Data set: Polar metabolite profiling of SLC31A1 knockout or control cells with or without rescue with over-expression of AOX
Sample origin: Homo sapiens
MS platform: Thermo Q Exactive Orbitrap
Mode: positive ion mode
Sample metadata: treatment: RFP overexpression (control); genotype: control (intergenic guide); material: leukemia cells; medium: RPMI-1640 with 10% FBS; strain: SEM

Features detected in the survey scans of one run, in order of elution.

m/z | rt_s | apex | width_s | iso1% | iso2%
354.336 | 95 | 1.3e5 | 16 | - | -
740.553 | 95 | 1.3e5 | 18 | - | -
313.320 | 95 | 1.1e5 | 10 | - | -
92.844 | 95 | 1.0e5 | 12 | - | -
89.952 | 95 | 1.0e5 | 9 | - | -
89.729 | 95 | 9.5e4 | 7 | - | -
369.350 | 95 | 8.8e4 | 10 | - | -
438.377 | 95 | 8.7e4 | 15 | - | -
92.620 | 95 | 8.0e4 | 7 | - | -
682.554 | 95 | 6.5e4 | 7 | - | -
780.582 | 96 | 3.8e5 | 37 | 46 | -
421.316 | 96 | 3.3e5 | 9 | - | -
87.175 | 96 | 3.3e5 | 9 | - | -
90.177 | 96 | 3.2e5 | 10 | - | -
776.573 | 96 | 3.1e5 | 9 | 63 | -
678.499 | 96 | 2.9e5 | 13 | 46 | -
742.570 | 96 | 2.8e5 | 16 | 48 | -
329.004 | 96 | 2.6e5 | 16 | - | -
664.454 | 96 | 2.5e5 | 15 | 31 | -
87.063 | 96 | 2.3e5 | 9 | - | -
84.731 | 96 | 2.1e5 | 15 | - | -
322.294 | 96 | 2.0e5 | 9 | - | -
78.503 | 96 | 1.8e5 | 12 | - | -
305.268 | 96 | 1.7e5 | 15 | - | -
85.398 | 96 | 1.7e5 | 15 | - | -
380.330 | 96 | 1.5e5 | 13 | - | -
90.290 | 96 | 1.5e5 | 16 | - | -
89.840 | 96 | 1.5e5 | 13 | - | -
778.530 | 96 | 1.4e5 | 15 | - | -
92.956 | 96 | 1.3e5 | 16 | - | -
764.551 | 96 | 1.3e5 | 10 | - | -
82.951 | 96 | 1.2e5 | 28 | - | -
81.170 | 96 | 1.2e5 | 13 | - | -
401.205 | 96 | 1.1e5 | 6 | - | -
866.653 | 96 | 1.1e5 | 30 | - | -
382.315 | 96 | 1.1e5 | 10 | - | -
432.236 | 96 | 8.2e4 | 39 | - | -
85.842 | 96 | 8.1e4 | 9 | - | -
90.401 | 96 | 8.1e4 | 15 | - | -
82.727 | 96 | 8.1e4 | 13 | - | -
690.536 | 98 | 3.9e5 | 13 | 38 | -
327.007 | 98 | 2.8e5 | 13 | - | -
678.465 | 98 | 2.5e5 | 10 | - | -
125.000 | 98 | 2.4e5 | 16 | - | -
387.192 | 98 | 2.3e5 | 9 | - | -
291.252 | 98 | 2.3e5 | 10 | - | -
308.279 | 98 | 2.1e5 | 12 | - | -
368.263 | 98 | 2.1e5 | 10 | - | -
87.734 | 98 | 2.1e5 | 22 | - | -
457.303 | 98 | 2.0e5 | 12 | - | -
81.393 | 98 | 2.0e5 | 18 | - | -
733.581 | 98 | 1.9e5 | 10 | - | -
184.069 | 98 | 1.8e5 | 18 | - | -
79.840 | 98 | 1.7e5 | 10 | - | -
728.517 | 98 | 1.6e5 | 9 | - | -
692.516 | 98 | 1.5e5 | 15 | - | -
88.512 | 98 | 1.5e5 | 16 | - | -
81.618 | 98 | 1.4e5 | 24 | - | -
237.112 | 98 | 1.4e5 | 9 | - | -
87.509 | 98 | 1.3e5 | 27 | - | -
676.447 | 98 | 1.3e5 | 13 | - | -
269.211 | 98 | 1.2e5 | 13 | - | -
826.625 | 98 | 1.2e5 | 25 | - | -
299.161 | 98 | 1.1e5 | 7 | - | -
255.123 | 98 | 1.1e5 | 9 | - | -
83.067 | 98 | 8.9e4 | 24 | - | -
81.617 | 98 | 7.8e4 | 16 | - | -
90.514 | 98 | 7.2e4 | 21 | - | -
78.614 | 98 | 6.8e4 | 7 | - | -
371.314 | 98 | 6.1e4 | 13 | - | -
87.397 | 99 | 2.7e5 | 24 | - | -
294.226 | 99 | 2.1e5 | 12 | - | -
277.200 | 99 | 2.1e5 | 10 | - | -
354.247 | 99 | 1.5e5 | 12 | - | -
82.955 | 99 | 1.5e5 | 10 | - | -
159.065 | 99 | 1.3e5 | 18 | - | -
558.316 | 99 | 1.3e5 | 7 | - | -
396.330 | 99 | 9.2e4 | 12 | - | -
622.403 | 99 | 6.5e4 | 13 | - | -
264.159 | 101 | 3.1e5 | 10 | - | -
293.195 | 101 | 2.7e5 | 10 | - | -
650.436 | 101 | 2.2e5 | 12 | 44 | -
384.294 | 101 | 1.9e5 | 10 | - | -
310.222 | 101 | 1.7e5 | 7 | - | -
296.206 | 101 | 1.5e5 | 10 | - | -
78.503 | 101 | 1.5e5 | 10 | - | -
306.125 | 101 | 1.3e5 | 10 | - | -
732.482 | 101 | 1.2e5 | 18 | - | -
424.026 | 101 | 9.6e4 | 9 | - | -
190.145 | 101 | 7.0e4 | 18 | - | -
239.128 | 102 | 2.2e5 | 33 | - | -
101.060 | 102 | 2.0e5 | 16 | - | -
782.595 | 102 | 1.6e5 | 28 | - | -
279.180 | 102 | 1.6e5 | 10 | - | -
572.332 | 102 | 1.4e5 | 10 | - | -
175.148 | 102 | 1.3e5 | 36 | - | -
550.351 | 102 | 1.0e5 | 10 | - | -
269.138 | 102 | 9.2e4 | 7 | - | -
167.107 | 102 | 8.7e4 | 51 | - | -
87.623 | 104 | 3.9e5 | 19 | - | -
731.601 | 104 | 3.0e5 | 16 | - | -
266.075 | 104 | 2.9e5 | 34 | - | -
689.552 | 104 | 2.7e5 | 18 | - | -
209.154 | 104 | 1.9e5 | 43 | - | -
192.138 | 104 | 1.8e5 | 12 | - | -
811.663 | 104 | 1.8e5 | 36 | - | -
326.253 | 104 | 1.7e5 | 13 | - | -
729.586 | 104 | 1.6e5 | 10 | - | -
78.285 | 104 | 1.5e5 | 19 | - | -
123.080 | 104 | 1.4e5 | 52 | - | -
179.126 | 104 | 1.1e5 | 92 | - | -
330.336 | 104 | 1.1e5 | 18 | - | -
466.328 | 104 | 9.4e4 | 10 | - | -
370.278 | 104 | 9.3e4 | 9 | - | -
717.586 | 104 | 9.0e4 | 19 | - | -
181.122 | 104 | 8.2e4 | 19 | - | -
818.634 | 104 | 7.8e4 | 16 | - | -
247.088 | 104 | 6.0e4 | 66 | - | -
358.367 | 105 | 2.1e5 | 19 | - | -
295.210 | 105 | 1.9e5 | 34 | - | -
482.323 | 105 | 1.9e5 | 12 | - | -
207.159 | 105 | 1.7e5 | 16 | - | -
193.159 | 105 | 1.7e5 | 43 | - | -
337.102 | 105 | 1.4e5 | 42 | - | -
508.375 | 105 | 1.4e5 | 13 | - | -
217.107 | 105 | 9.3e4 | 42 | - | -
286.248 | 105 | 8.0e4 | 42 | - | -
137.096 | 105 | 6.1e4 | 48 | - | -
91.054 | 107 | 8.2e4 | 57 | - | -
272.222 | 107 | 7.9e4 | 33 | - | -
153.091 | 107 | 7.1e4 | 12 | - | -
90.177 | 108 | 1.3e5 | 19 | - | -
510.391 | 108 | 1.1e5 | 15 | - | -
312.114 | 108 | 7.7e4 | 94 | - | -
892.673 | 108 | 6.8e4 | 7 | - | -
494.323 | 108 | 5.6e4 | 6 | - | -
336.109 | 110 | 3.4e5 | 36 | - | -
163.133 | 110 | 1.4e5 | 51 | - | -
482.359 | 110 | 1.0e5 | 10 | - | -
520.332 | 111 | 1.3e5 | 15 | - | -
128.143 | 111 | 7.4e4 | 112 | - | -
564.356 | 113 | 9.7e4 | 12 | - | -
815.556 | 113 | 5.5e4 | 9 | - | -
87.623 | 114 | 3.1e5 | 6 | - | -
432.279 | 114 | 2.0e5 | 18 | - | -
476.305 | 114 | 1.8e5 | 13 | - | -
864.568 | 114 | 5.9e4 | 16 | - | -
331.001 | 114 | 4.9e4 | 13 | - | -
972.726 | 116 | 7.5e4 | 33 | - | -
785.644 | 116 | 6.9e4 | 54 | - | -
277.237 | 116 | 6.8e4 | 13 | - | -
297.134 | 116 | 6.8e4 | 41 | - | -
756.578 | 116 | 6.6e4 | 12 | - | -
789.538 | 116 | 6.0e4 | 12 | - | -
443.039 | 116 | 4.2e4 | 13 | - | -
388.253 | 117 | 1.8e5 | 34 | - | -
731.573 | 117 | 9.7e4 | 31 | - | -
605.549 | 117 | 9.0e4 | 28 | - | -
343.294 | 117 | 8.4e4 | 31 | - | -
648.625 | 119 | 9.5e4 | 21 | - | -
763.525 | 119 | 7.3e4 | 13 | - | -
256.227 | 119 | 6.7e4 | 12 | - | -
285.094 | 120 | 1.0e5 | 51 | - | -
870.988 | 120 | 1.0e5 | 27 | - | -
476.003 | 120 | 9.1e4 | 22 | - | -
270.103 | 120 | 7.4e4 | 88 | - | -
139.075 | 120 | 5.7e4 | 45 | - | -
717.520 | 120 | 4.9e4 | 6 | - | -
338.341 | 120 | 4.9e4 | 10 | - | -
74.060 | 120 | 4.6e4 | 6 | - | -
816.638 | 122 | 2.2e5 | 63 | - | -
501.114 | 122 | 1.6e5 | 39 | - | -
90.066 | 122 | 1.5e5 | 22 | - | -
749.613 | 122 | 1.4e5 | 60 | - | -
810.675 | 122 | 7.6e4 | 28 | - | -
270.170 | 122 | 5.5e4 | 16 | - | -
814.682 | 123 | 2.5e5 | 57 | - | -
344.226 | 123 | 1.7e5 | 42 | - | -
227.212 | 123 | 9.5e4 | 87 | - | -
200.165 | 123 | 9.0e4 | 66 | - | -
468.973 | 123 | 8.4e4 | 42 | - | -
774.533 | 123 | 5.3e4 | 33 | - | -
255.207 | 123 | 5.2e4 | 13 | - | -
227.183 | 125 | 2.7e5 | 45 | - | -
730.569 | 125 | 1.5e5 | 61 | - | -
378.986 | 125 | 1.1e5 | 36 | - | -
800.644 | 125 | 7.5e4 | 49 | - | -
450.320 | 125 | 7.3e4 | 24 | - | -
220.133 | 125 | 5.6e4 | 18 | - | -
278.094 | 125 | 5.5e4 | 27 | - | -
424.026 | 125 | 5.4e4 | 18 | - | -
868.670 | 125 | 5.3e4 | 29 | - | -
403.304 | 125 | 5.2e4 | 12 | - | -
191.143 | 125 | 5.0e4 | 22 | - | -
252.060 | 125 | 4.6e4 | 21 | - | -
473.082 | 126 | 1.3e5 | 34 | - | -
487.099 | 126 | 9.9e4 | 31 | - | -
240.143 | 126 | 8.7e4 | 50 | - | -
163.148 | 126 | 7.8e4 | 42 | - | -
843.656 | 126 | 7.1e4 | 49 | - | -
